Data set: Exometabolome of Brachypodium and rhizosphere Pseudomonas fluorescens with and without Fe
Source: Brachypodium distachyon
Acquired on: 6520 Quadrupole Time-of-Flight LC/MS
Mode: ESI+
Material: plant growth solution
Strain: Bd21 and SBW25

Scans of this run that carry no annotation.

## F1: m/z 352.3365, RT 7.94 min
m=55.0549 i=121
m=57.0691 i=117
m=59.0308 i=1000
m=59.0633 i=53
m=59.0827 i=105
m=59.8894 i=24
m=73.0458 i=117
m=73.0779 i=128
m=75.0264 i=123
m=75.0472 i=136
m=77.0401 i=91
m=85.0435 i=114
m=87.0645 i=117
m=99.0611 i=130
m=105.1376 i=43
m=156.0533 i=117
m=248.1705 i=126
m=256.7829 i=32

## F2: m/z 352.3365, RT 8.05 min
m=55.0522 i=68
m=59.0310 i=1000
m=59.0530 i=64
m=59.0630 i=72
m=60.0298 i=207
m=61.0099 i=45
m=62.9278 i=26
m=67.0541 i=101
m=69.0669 i=78
m=70.9588 i=101
m=73.0453 i=270
m=75.0231 i=52
m=76.0304 i=109
m=77.0441 i=144
m=78.0428 i=98
m=80.0185 i=100
m=85.0467 i=93
m=98.0791 i=22
m=99.0609 i=102
m=197.9059 i=100
m=218.8753 i=49
m=229.2046 i=24
m=287.2570 i=35
m=313.9329 i=55
m=324.7920 i=22

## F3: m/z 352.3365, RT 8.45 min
m=57.0687 i=159
m=59.0305 i=1000
m=59.0748 i=37
m=60.0289 i=176
m=61.0106 i=177
m=65.8930 i=54
m=65.9979 i=27
m=73.0465 i=852
m=73.0821 i=56
m=74.0475 i=36
m=75.0249 i=177
m=76.0105 i=172
m=78.8859 i=37
m=106.0749 i=174
m=113.0743 i=188
m=159.0216 i=125
m=194.8530 i=154
m=196.8466 i=89
m=275.9131 i=169
m=277.0227 i=62
m=320.2774 i=26

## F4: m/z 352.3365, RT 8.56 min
m=54.9991 i=81
m=59.0302 i=1000
m=59.0735 i=31
m=60.0275 i=36
m=61.0119 i=112
m=69.0683 i=114
m=73.0462 i=166
m=76.0248 i=82
m=77.0414 i=76
m=79.0218 i=79
m=80.0170 i=21
m=85.0461 i=83
m=93.0342 i=78
m=108.9956 i=78
m=199.0727 i=76
m=255.9144 i=32
m=303.7458 i=38
m=348.2059 i=30

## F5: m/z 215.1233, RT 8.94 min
m=55.9322 i=895
m=56.9622 i=764
m=66.9097 i=344
m=67.0528 i=900
m=70.0660 i=893
m=70.0899 i=89
m=70.9561 i=896
m=95.0481 i=673
m=103.0556 i=282
m=105.0682 i=933
m=118.9170 i=975
m=123.0891 i=935
m=126.8813 i=351
m=130.0625 i=1000
m=130.1246 i=326
m=135.0154 i=278
m=136.8989 i=951
m=146.9561 i=912
m=147.9776 i=120
m=148.1849 i=222
m=174.9836 i=984
m=176.1828 i=238
m=181.1395 i=110
m=181.9100 i=156
m=185.1568 i=102

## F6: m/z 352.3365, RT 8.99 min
m=57.0692 i=73
m=59.0305 i=1000
m=59.0630 i=60
m=61.0081 i=22
m=61.0260 i=54
m=73.0457 i=281
m=77.0434 i=209
m=77.0663 i=22
m=93.0352 i=52
m=99.0597 i=75
m=107.0838 i=78
m=194.8528 i=36
m=214.8002 i=60
m=221.0891 i=33
m=313.8418 i=30

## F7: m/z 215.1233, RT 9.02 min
m=67.0521 i=234
m=84.9604 i=486
m=84.9993 i=35
m=99.0420 i=264
m=102.9691 i=242
m=111.1129 i=249
m=123.9061 i=240
m=125.0366 i=113
m=127.8604 i=240
m=133.0496 i=248
m=133.0735 i=31
m=136.8958 i=234
m=140.9072 i=242
m=143.8810 i=235
m=148.9995 i=123
m=153.0116 i=261
m=153.8993 i=135
m=154.9091 i=247
m=154.9602 i=32
m=161.9178 i=165
m=166.8986 i=176
m=171.9244 i=43
m=187.0152 i=232
m=198.8746 i=242
m=198.9425 i=148
m=201.9517 i=131
m=215.1239 i=1000

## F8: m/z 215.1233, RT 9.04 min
m=55.0157 i=129
m=55.9334 i=242
m=56.9643 i=1000
m=56.9853 i=101
m=56.9949 i=93
m=57.0133 i=46
m=68.9610 i=159
m=72.9368 i=443
m=73.9358 i=534
m=73.9728 i=36
m=105.0728 i=516
m=105.1272 i=54
m=136.8953 i=979
m=136.9486 i=40
m=148.9166 i=425
m=156.9157 i=53
m=158.9209 i=39
m=187.8483 i=71

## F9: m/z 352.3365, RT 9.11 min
m=57.0680 i=63
m=59.0310 i=1000
m=59.0631 i=68
m=60.0291 i=61
m=61.0095 i=110
m=70.0629 i=67
m=73.0468 i=222
m=77.0407 i=402
m=91.0552 i=111
m=97.0996 i=215
m=99.0606 i=223
m=100.9984 i=32
m=140.8323 i=39
m=226.8184 i=45
m=267.8705 i=109
m=335.0217 i=50

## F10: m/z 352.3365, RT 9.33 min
m=59.0303 i=1000
m=59.0630 i=31
m=60.0292 i=167
m=61.0104 i=617
m=61.0432 i=57
m=62.9885 i=164
m=73.0460 i=669
m=73.0825 i=42
m=75.0258 i=166
m=76.9101 i=26
m=77.0231 i=175
m=77.0413 i=572
m=77.0793 i=33
m=77.0900 i=38
m=78.0416 i=171
m=91.0554 i=231
m=102.9681 i=166
m=113.9749 i=74
m=143.8597 i=165
m=162.9803 i=65
m=209.1659 i=77
m=342.7214 i=62

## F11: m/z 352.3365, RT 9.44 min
m=55.0172 i=82
m=58.9145 i=43
m=59.0299 i=1000
m=59.0630 i=43
m=60.9561 i=148
m=73.0267 i=151
m=73.0456 i=312
m=85.0982 i=107
m=91.0550 i=153
m=99.0607 i=166
m=156.7994 i=28
m=210.1330 i=23
m=214.8165 i=73
m=318.9538 i=21

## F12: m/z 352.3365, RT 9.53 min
m=53.9458 i=24
m=55.9324 i=55
m=57.0709 i=134
m=59.0299 i=1000
m=59.0628 i=24
m=60.0336 i=230
m=61.0851 i=76
m=70.9818 i=134
m=73.0472 i=135
m=75.0245 i=117
m=77.0403 i=283
m=93.0363 i=276
m=97.9654 i=151
m=137.0194 i=142

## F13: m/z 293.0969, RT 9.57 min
m=74.9350 i=252
m=84.9498 i=168
m=101.1105 i=102
m=120.0814 i=893
m=120.1424 i=111
m=121.0766 i=927
m=123.0401 i=427
m=155.0650 i=948
m=194.8539 i=1000
m=206.1146 i=938
m=223.0244 i=673
m=228.8427 i=930
m=228.8880 i=102
m=251.9668 i=436
m=253.8888 i=370
m=254.8569 i=937
m=276.0707 i=914
m=284.2783 i=238

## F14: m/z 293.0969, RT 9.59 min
m=50.9060 i=101
m=54.8953 i=491
m=54.9176 i=24
m=56.9642 i=1000
m=56.9976 i=51
m=57.0081 i=57
m=72.9391 i=469
m=72.9813 i=66
m=128.0603 i=473
m=128.1224 i=39
m=131.0475 i=478
m=137.1438 i=44
m=145.0626 i=472
m=145.0980 i=37
m=148.0638 i=159
m=165.0694 i=299
m=187.9478 i=70
m=200.8073 i=68
m=209.0547 i=74
m=214.8746 i=591
m=214.9446 i=29
m=225.9232 i=175
m=278.0242 i=80

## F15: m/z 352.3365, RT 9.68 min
m=57.0707 i=72
m=59.0308 i=1000
m=59.0527 i=59
m=59.0632 i=57
m=60.0286 i=38
m=73.0456 i=261
m=75.0248 i=228
m=77.0413 i=72
m=84.0462 i=74
m=87.0610 i=80
m=91.0548 i=80
m=92.0611 i=75
m=93.0402 i=76
m=95.0532 i=75
m=137.0186 i=54
m=156.0485 i=52
m=167.0083 i=76
m=189.0916 i=66

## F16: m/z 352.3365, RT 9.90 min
m=51.9381 i=81
m=59.0304 i=1000
m=59.0628 i=49
m=60.0352 i=80
m=61.0091 i=89
m=61.0283 i=90
m=72.0827 i=81
m=75.0254 i=252
m=78.0697 i=22
m=79.0210 i=90
m=91.0573 i=151
m=97.0970 i=80
m=98.9827 i=42
m=119.0459 i=85
m=138.9650 i=82
m=147.9584 i=73
m=180.0414 i=81
m=205.0061 i=90
m=210.8266 i=81
m=247.2487 i=35
m=268.9774 i=34
m=301.1888 i=32

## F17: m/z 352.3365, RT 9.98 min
m=55.0558 i=81
m=58.9941 i=160
m=59.0304 i=1000
m=59.0632 i=45
m=67.0517 i=31
m=73.0454 i=309
m=73.1022 i=28
m=75.0264 i=88
m=77.0420 i=230
m=77.0860 i=34
m=79.0206 i=84
m=84.9584 i=84
m=93.0357 i=84
m=130.0707 i=41
m=179.0002 i=82
m=283.9093 i=29

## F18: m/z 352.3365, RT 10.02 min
m=58.0746 i=131
m=59.0302 i=974
m=60.0343 i=150
m=62.9888 i=146
m=67.0560 i=131
m=73.0458 i=1000
m=73.0823 i=51
m=73.8922 i=75
m=75.0256 i=419
m=77.0396 i=140
m=85.0451 i=138
m=87.0621 i=132
m=97.0984 i=102
m=99.0612 i=530
m=99.1018 i=52
m=111.1154 i=131
m=115.0933 i=147
m=123.0401 i=45
m=182.0252 i=89
m=200.8860 i=59
m=213.2009 i=130
m=218.1951 i=50
m=224.9632 i=130
m=246.9869 i=130
m=267.2534 i=130
m=303.0858 i=54
m=309.0745 i=74
m=311.3135 i=112

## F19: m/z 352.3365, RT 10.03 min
m=57.0689 i=100
m=59.0305 i=1000
m=59.0641 i=48
m=61.0088 i=107
m=69.0678 i=99
m=73.0473 i=111
m=75.0255 i=123
m=77.0035 i=111
m=77.0408 i=204
m=85.0986 i=104
m=91.0557 i=100
m=93.0360 i=111
m=102.9359 i=63
m=126.1653 i=31
m=161.9915 i=80
m=184.9768 i=35
m=216.8781 i=73
m=256.7344 i=39

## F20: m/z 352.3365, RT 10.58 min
m=56.9631 i=62
m=57.0695 i=89
m=59.0304 i=1000
m=59.0631 i=49
m=59.0824 i=20
m=60.0347 i=98
m=61.0088 i=85
m=69.0704 i=91
m=73.0473 i=294
m=73.0703 i=28
m=73.0818 i=25
m=75.0289 i=89
m=77.0409 i=236
m=86.0447 i=93
m=91.0577 i=93
m=115.9746 i=72
m=182.9257 i=72
m=209.9993 i=25
m=212.9482 i=63
m=262.1919 i=38
m=268.9035 i=27
m=283.7830 i=59

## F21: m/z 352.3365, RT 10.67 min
m=59.0307 i=1000
m=59.0632 i=58
m=61.0276 i=85
m=69.0681 i=77
m=75.0249 i=161
m=77.0403 i=170
m=78.0414 i=82
m=81.0673 i=78
m=93.0359 i=80
m=95.0347 i=79
m=97.0448 i=78
m=99.0603 i=73
m=136.8966 i=78
m=147.0077 i=79
m=192.8764 i=81
m=206.9659 i=39
m=208.8230 i=82
m=225.8304 i=87
m=266.8405 i=51
m=267.2698 i=31
m=292.9521 i=30

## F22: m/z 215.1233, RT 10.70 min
m=54.0405 i=196
m=56.9649 i=322
m=67.0551 i=321
m=67.9319 i=299
m=69.0035 i=89
m=72.9348 i=177
m=73.9346 i=258
m=83.9753 i=350
m=88.8706 i=226
m=95.0841 i=227
m=108.8479 i=97
m=109.0984 i=321
m=119.0076 i=328
m=119.0835 i=328
m=130.9220 i=338
m=138.8957 i=319
m=153.9083 i=254
m=157.9874 i=331
m=184.0843 i=320
m=196.9971 i=359
m=198.8933 i=134
m=206.8730 i=330
m=215.1231 i=1000

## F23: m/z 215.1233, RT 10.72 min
m=55.9324 i=210
m=56.9639 i=1000
m=56.9957 i=45
m=57.9330 i=104
m=59.0048 i=90
m=70.9232 i=52
m=70.9558 i=255
m=70.9961 i=49
m=72.9361 i=454
m=97.9689 i=262
m=98.0096 i=27
m=99.9466 i=77
m=116.1567 i=71
m=118.9205 i=250
m=118.9795 i=27
m=122.9461 i=236
m=131.9402 i=105
m=137.0992 i=154
m=139.0564 i=109
m=169.1456 i=85
m=182.9203 i=133

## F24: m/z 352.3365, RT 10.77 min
m=54.9984 i=125
m=59.0304 i=1000
m=59.0632 i=44
m=59.9567 i=56
m=62.0084 i=127
m=62.9878 i=128
m=67.0529 i=58
m=69.0711 i=138
m=73.0457 i=365
m=75.0268 i=133
m=77.0398 i=194
m=93.0332 i=40
m=97.0479 i=126
m=138.9540 i=31
m=191.0037 i=54
m=221.8294 i=21
m=234.0767 i=36
m=242.2014 i=26
m=265.1430 i=123
m=346.1655 i=40

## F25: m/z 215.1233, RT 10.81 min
m=55.0547 i=870
m=71.9548 i=600
m=82.9788 i=747
m=115.0516 i=932
m=115.1140 i=94
m=124.9172 i=87
m=126.0264 i=428
m=127.9538 i=130
m=134.9395 i=835
m=138.8956 i=293
m=145.1540 i=190
m=153.0147 i=1000
m=154.9065 i=374
m=156.0929 i=293
m=157.9110 i=94
m=158.9666 i=858
m=159.0179 i=604
m=160.8235 i=88
m=186.9225 i=843
m=198.0295 i=142
m=206.2472 i=99
m=215.1234 i=926

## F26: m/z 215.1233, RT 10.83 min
m=56.9651 i=1000
m=57.0070 i=85
m=57.0159 i=35
m=77.8924 i=406
m=120.0854 i=44
m=130.9299 i=522
m=138.8955 i=166
m=180.9169 i=511
m=180.9756 i=27
m=198.9257 i=485

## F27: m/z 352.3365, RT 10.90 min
m=55.0521 i=83
m=57.0663 i=38
m=59.0297 i=1000
m=59.0627 i=33
m=59.0734 i=43
m=68.0637 i=79
m=69.1004 i=37
m=73.0455 i=149
m=75.0252 i=111
m=77.0412 i=229
m=85.0444 i=76
m=93.0344 i=204
m=148.0817 i=115
m=185.8052 i=26
m=189.9915 i=109
m=221.0380 i=29
m=262.7371 i=21
m=323.9339 i=43
m=330.2815 i=23

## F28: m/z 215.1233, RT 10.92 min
m=53.0390 i=962
m=56.9629 i=921
m=71.9533 i=980
m=71.9887 i=118
m=77.0370 i=949
m=125.9917 i=206
m=136.8932 i=295
m=146.9528 i=885
m=153.0113 i=791
m=154.0921 i=202
m=154.9051 i=924
m=156.9051 i=705
m=157.0209 i=896
m=163.0888 i=541
m=175.1513 i=211
m=187.0795 i=549
m=196.9971 i=1000
m=211.9362 i=471
m=215.1234 i=977

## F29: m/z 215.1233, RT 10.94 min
m=56.0464 i=58
m=56.9643 i=515
m=56.9997 i=32
m=57.0229 i=456
m=57.0370 i=61
m=57.0553 i=23
m=60.9851 i=430
m=61.0179 i=28
m=63.0232 i=421
m=63.0548 i=45
m=63.0685 i=40
m=74.9000 i=103
m=84.9587 i=237
m=101.9690 i=440
m=102.0102 i=39
m=102.0275 i=23
m=107.0456 i=201
m=136.8945 i=1000
m=136.9495 i=24
m=170.9700 i=50
m=183.9901 i=160

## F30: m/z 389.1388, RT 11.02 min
m=69.0075 i=39
m=130.9965 i=20
m=145.0023 i=22
m=149.0227 i=54
m=192.9190 i=43
m=257.1212 i=32
m=269.0849 i=21
m=290.8144 i=37
m=304.2883 i=20
m=327.1415 i=131
m=327.2192 i=7
m=328.1468 i=39
m=329.1153 i=39
m=330.1214 i=42
m=333.2654 i=32
m=333.2948 i=16
m=341.8348 i=14
m=344.7552 i=44
m=371.1231 i=40
m=384.1033 i=19
m=386.9735 i=43
m=389.1389 i=1000

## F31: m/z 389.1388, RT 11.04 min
m=57.0684 i=578
m=77.8794 i=42
m=82.9965 i=585
m=83.0366 i=24
m=96.9047 i=51
m=123.9574 i=540
m=137.8367 i=22
m=149.0246 i=1000
m=149.0788 i=76
m=191.0078 i=587
m=194.8681 i=130
m=214.8582 i=74
m=251.0721 i=67
m=310.0349 i=24
m=329.2555 i=67
m=336.7644 i=172
m=345.7093 i=163
m=359.0905 i=289
m=361.7614 i=157
m=372.7667 i=579
m=372.8278 i=35

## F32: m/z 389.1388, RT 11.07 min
m=99.0767 i=26
m=120.9630 i=9
m=149.0206 i=65
m=184.1048 i=65
m=235.0982 i=65
m=246.0979 i=64
m=253.3137 i=15
m=263.0594 i=61
m=316.7212 i=16
m=327.1393 i=406
m=327.2180 i=16
m=330.1208 i=35
m=365.7937 i=66
m=371.1270 i=24
m=389.1385 i=1000

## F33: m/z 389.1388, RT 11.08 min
m=67.0070 i=375
m=68.0415 i=279
m=124.1489 i=63
m=137.9755 i=21
m=149.0198 i=558
m=149.0751 i=31
m=149.9565 i=909
m=149.9967 i=35
m=150.0201 i=942
m=150.0694 i=56
m=150.1034 i=21
m=150.1247 i=21
m=158.9752 i=688
m=159.0385 i=22
m=172.9700 i=319
m=192.1161 i=28
m=210.1128 i=21
m=250.9077 i=417
m=251.1051 i=24
m=256.8473 i=1000
m=256.9372 i=28
m=305.7292 i=21
m=320.0349 i=102
m=331.9580 i=91

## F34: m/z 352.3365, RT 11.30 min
m=55.0534 i=84
m=59.0303 i=1000
m=59.0628 i=53
m=61.0083 i=79
m=61.0675 i=27
m=67.0521 i=26
m=67.0944 i=38
m=73.0467 i=475
m=73.0827 i=33
m=74.0477 i=32
m=77.0052 i=78
m=77.0409 i=422
m=78.0407 i=34
m=79.0214 i=77
m=85.0437 i=46
m=99.0619 i=83
m=123.0787 i=68
m=138.9616 i=65
m=155.0000 i=81
m=166.1085 i=25
m=229.0347 i=24
m=279.0704 i=26
m=282.7826 i=33

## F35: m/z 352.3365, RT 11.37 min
m=57.0689 i=162
m=59.0311 i=616
m=59.0631 i=53
m=59.9761 i=104
m=61.0267 i=123
m=62.0743 i=143
m=71.0282 i=70
m=73.0462 i=1000
m=73.0821 i=65
m=75.0251 i=530
m=77.0417 i=175
m=83.0835 i=148
m=85.0449 i=180
m=87.0612 i=327
m=91.0560 i=343
m=99.0611 i=168
m=101.0775 i=350
m=102.0760 i=143
m=107.0708 i=162
m=115.0912 i=164
m=137.0028 i=165
m=137.0966 i=158
m=143.1243 i=169
m=192.8521 i=153
m=214.9580 i=155
m=283.2761 i=165
m=311.3092 i=162
m=318.8546 i=137

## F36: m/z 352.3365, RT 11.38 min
m=59.0298 i=1000
m=59.0627 i=51
m=60.0356 i=385
m=60.0668 i=47
m=61.0266 i=226
m=69.0674 i=262
m=73.0662 i=76
m=77.0043 i=312
m=77.0403 i=396
m=78.0388 i=425
m=83.0473 i=384
m=96.0783 i=373
m=99.0607 i=406
m=143.0135 i=262
m=147.8998 i=414
m=151.8936 i=46
m=168.1516 i=60
m=210.8300 i=134
m=259.1138 i=223
m=261.2342 i=58
m=297.0311 i=86
m=311.2078 i=174

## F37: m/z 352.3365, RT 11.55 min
m=59.0307 i=1000
m=59.0630 i=44
m=60.0287 i=63
m=61.0108 i=73
m=75.0260 i=130
m=75.9472 i=49
m=85.0470 i=73
m=97.0436 i=128
m=99.0586 i=34
m=117.0721 i=72

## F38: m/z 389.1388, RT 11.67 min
m=70.0643 i=72
m=77.9994 i=15
m=81.0306 i=70
m=149.0208 i=70
m=185.0399 i=72
m=203.0362 i=71
m=204.2356 i=30
m=211.1627 i=14
m=245.2118 i=23
m=248.1848 i=10
m=269.8495 i=14
m=290.7471 i=15
m=327.1394 i=418
m=327.1891 i=28
m=327.2142 i=20
m=331.2976 i=57
m=354.8177 i=58
m=366.2981 i=44
m=371.4225 i=20
m=389.1400 i=1000

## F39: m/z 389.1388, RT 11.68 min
m=68.0918 i=141
m=86.9152 i=76
m=102.9930 i=143
m=103.1157 i=230
m=103.8801 i=473
m=112.1205 i=80
m=137.0571 i=1000
m=137.1272 i=31
m=223.1244 i=972
m=223.1878 i=45
m=245.0955 i=970
m=245.1647 i=30
m=245.7419 i=23
m=264.2509 i=75
m=274.3039 i=70
m=286.7968 i=206
m=304.0294 i=30
m=345.9882 i=322
m=359.2063 i=230
m=369.8776 i=203

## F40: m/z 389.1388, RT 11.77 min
m=145.0042 i=707
m=145.0410 i=35
m=149.0220 i=1000
m=152.0426 i=294
m=152.2016 i=104
m=169.9321 i=48
m=200.1181 i=93
m=263.2782 i=80
m=294.7987 i=610
m=294.8460 i=31
m=313.0164 i=25
m=315.2958 i=45
m=334.1209 i=280
m=337.9072 i=122
m=351.6841 i=35
m=365.8910 i=107

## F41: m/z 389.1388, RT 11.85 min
m=55.0534 i=69
m=149.0198 i=66
m=149.0789 i=5
m=150.9737 i=9
m=203.8221 i=7
m=218.1316 i=68
m=218.9705 i=66
m=242.8474 i=46
m=243.8006 i=9
m=245.0973 i=46
m=245.7378 i=31
m=246.0983 i=59
m=250.9389 i=19
m=258.1163 i=39
m=260.9636 i=57
m=291.8827 i=35
m=296.9394 i=13
m=304.8322 i=43
m=309.1258 i=66
m=315.1848 i=7
m=327.1384 i=262
m=327.2187 i=12
m=327.2433 i=10
m=327.3594 i=7
m=330.3317 i=14
m=331.8260 i=54
m=332.8327 i=22
m=389.1386 i=1000

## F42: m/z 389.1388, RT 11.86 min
m=67.0519 i=228
m=98.0956 i=24
m=127.0036 i=717
m=149.0190 i=991
m=149.0844 i=26
m=151.0348 i=192
m=153.0092 i=715
m=153.0647 i=38
m=159.8372 i=583
m=159.8637 i=39
m=188.2432 i=69
m=212.9428 i=919
m=212.9870 i=81
m=213.0051 i=51
m=213.0407 i=39
m=220.1604 i=69
m=234.1827 i=21
m=325.7935 i=38
m=327.1385 i=886
m=327.1863 i=50
m=327.2192 i=24
m=352.8177 i=1000
m=352.8978 i=32
m=352.9237 i=24
m=359.1278 i=126
m=373.8600 i=253
m=373.8846 i=58

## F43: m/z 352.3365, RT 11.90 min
m=59.0311 i=1000
m=59.0637 i=65
m=61.0274 i=193
m=69.0710 i=97
m=71.0818 i=37
m=75.0253 i=195
m=77.0399 i=100
m=83.9686 i=25
m=97.0451 i=191
m=100.0445 i=54
m=102.9924 i=49
m=103.1015 i=28
m=153.0954 i=36
m=195.0563 i=21
m=208.8214 i=75
m=210.8270 i=141
m=217.8182 i=100
m=271.1073 i=90
m=347.2524 i=32

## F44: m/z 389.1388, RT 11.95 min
m=70.9576 i=1000
m=70.9814 i=83
m=70.9989 i=69
m=117.1250 i=608
m=121.8520 i=91
m=142.0967 i=143
m=150.9862 i=25
m=169.0065 i=958
m=169.0437 i=62
m=169.0632 i=68
m=169.0813 i=40
m=169.1084 i=36
m=184.0229 i=25
m=188.9592 i=33
m=190.8128 i=25
m=229.1834 i=29
m=234.2893 i=25
m=235.7866 i=25
m=237.1067 i=130
m=237.1228 i=32
m=248.7643 i=36
m=274.2725 i=314
m=304.3634 i=47
m=336.2910 i=39
m=351.9906 i=39

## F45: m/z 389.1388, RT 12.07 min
m=101.0610 i=80
m=102.9931 i=264
m=114.0543 i=279
m=141.0124 i=1000
m=141.0628 i=104
m=149.0226 i=927
m=149.0894 i=45
m=152.0605 i=897
m=152.0944 i=42
m=152.1329 i=46
m=199.8826 i=893
m=199.9282 i=35
m=199.9474 i=40
m=199.9655 i=35
m=233.8798 i=28
m=237.7655 i=147
m=239.9518 i=150
m=243.7290 i=25
m=255.7752 i=68
m=270.8259 i=267
m=280.3294 i=39
m=328.8057 i=737
m=328.8682 i=43

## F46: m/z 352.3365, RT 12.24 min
m=59.0310 i=1000
m=59.0523 i=67
m=59.0631 i=65
m=60.0335 i=159
m=61.0260 i=101
m=70.0358 i=34
m=70.0643 i=114
m=73.0447 i=90
m=74.0476 i=72
m=75.0253 i=205
m=77.0416 i=307
m=77.0779 i=23
m=79.0186 i=40
m=80.9702 i=23
m=106.0728 i=103
m=194.2076 i=40
m=210.1578 i=106
m=256.8108 i=101
m=272.8479 i=74
m=290.0697 i=40
m=333.2957 i=36

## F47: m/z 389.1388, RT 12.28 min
m=99.0516 i=77
m=123.0262 i=81
m=137.0570 i=73
m=149.0246 i=186
m=149.0588 i=14
m=149.0747 i=17
m=150.9058 i=47
m=193.9368 i=31
m=225.0713 i=68
m=245.0974 i=98
m=269.9518 i=21
m=286.8227 i=76
m=290.8729 i=45
m=303.0744 i=34
m=311.2252 i=21
m=324.8582 i=101
m=327.1387 i=710
m=327.2150 i=20
m=328.1510 i=32
m=329.1258 i=120
m=353.3548 i=15
m=355.0981 i=25
m=389.1384 i=1000

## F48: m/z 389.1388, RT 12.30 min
m=56.9616 i=510
m=94.9951 i=775
m=98.0133 i=363
m=113.0181 i=907
m=113.0611 i=128
m=120.9004 i=963
m=120.9324 i=66
m=121.0293 i=968
m=121.0614 i=107
m=138.9837 i=797
m=149.0220 i=1000
m=149.0916 i=65
m=158.9243 i=893
m=158.9707 i=952
m=171.1264 i=201
m=185.1408 i=207
m=204.8660 i=423
m=263.7075 i=447
m=264.0085 i=910
m=264.0567 i=77
m=277.0457 i=86
m=282.9413 i=301
m=309.9799 i=142
m=311.7814 i=897
m=311.8254 i=68
m=311.8576 i=66
m=345.7672 i=217
m=346.0616 i=113

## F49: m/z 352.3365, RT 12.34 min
m=59.0315 i=423
m=60.0365 i=166
m=61.0111 i=167
m=61.0254 i=198
m=69.0678 i=166
m=71.0287 i=98
m=73.0460 i=607
m=75.0251 i=1000
m=77.0407 i=344
m=85.0457 i=324
m=85.0992 i=188
m=88.0636 i=169
m=95.0311 i=176
m=99.1154 i=169
m=106.0711 i=175
m=107.0950 i=68
m=115.0743 i=172
m=115.0905 i=155
m=118.0770 i=169
m=119.0881 i=176
m=175.1487 i=178
m=236.9786 i=166
m=239.8420 i=183
m=266.9571 i=167
m=285.7830 i=174
m=296.1176 i=173
m=308.1101 i=187
m=312.1822 i=73

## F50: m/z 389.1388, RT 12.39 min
m=69.0314 i=82
m=71.0843 i=114
m=91.0959 i=25
m=96.0851 i=115
m=113.1300 i=120
m=149.0203 i=174
m=149.0918 i=42
m=150.0217 i=113
m=161.9008 i=32
m=178.9844 i=26
m=186.0281 i=32
m=190.2277 i=28
m=199.8519 i=115
m=205.0692 i=116
m=244.9261 i=26
m=271.8349 i=110
m=272.8859 i=83
m=289.2092 i=18
m=312.9496 i=46
m=314.8231 i=47
m=324.8948 i=98
m=327.9188 i=113
m=347.1151 i=87
m=370.7614 i=79
m=370.9336 i=50
m=371.7852 i=20
m=372.1318 i=104
m=389.1371 i=1000

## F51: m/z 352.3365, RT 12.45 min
m=59.0311 i=1000
m=59.0640 i=53
m=59.0737 i=38
m=60.0329 i=216
m=61.0093 i=168
m=67.0526 i=156
m=69.0705 i=156
m=73.0456 i=381
m=75.0245 i=265
m=77.0406 i=169
m=85.0459 i=156
m=87.0613 i=308
m=91.0552 i=179
m=99.0613 i=324
m=101.0764 i=155
m=113.0761 i=308
m=124.8482 i=55
m=138.8956 i=125
m=161.1345 i=158
m=171.9370 i=154
m=178.8313 i=28
m=184.8243 i=42
m=192.8563 i=163
m=227.2142 i=172
m=287.7929 i=67
m=307.2239 i=39
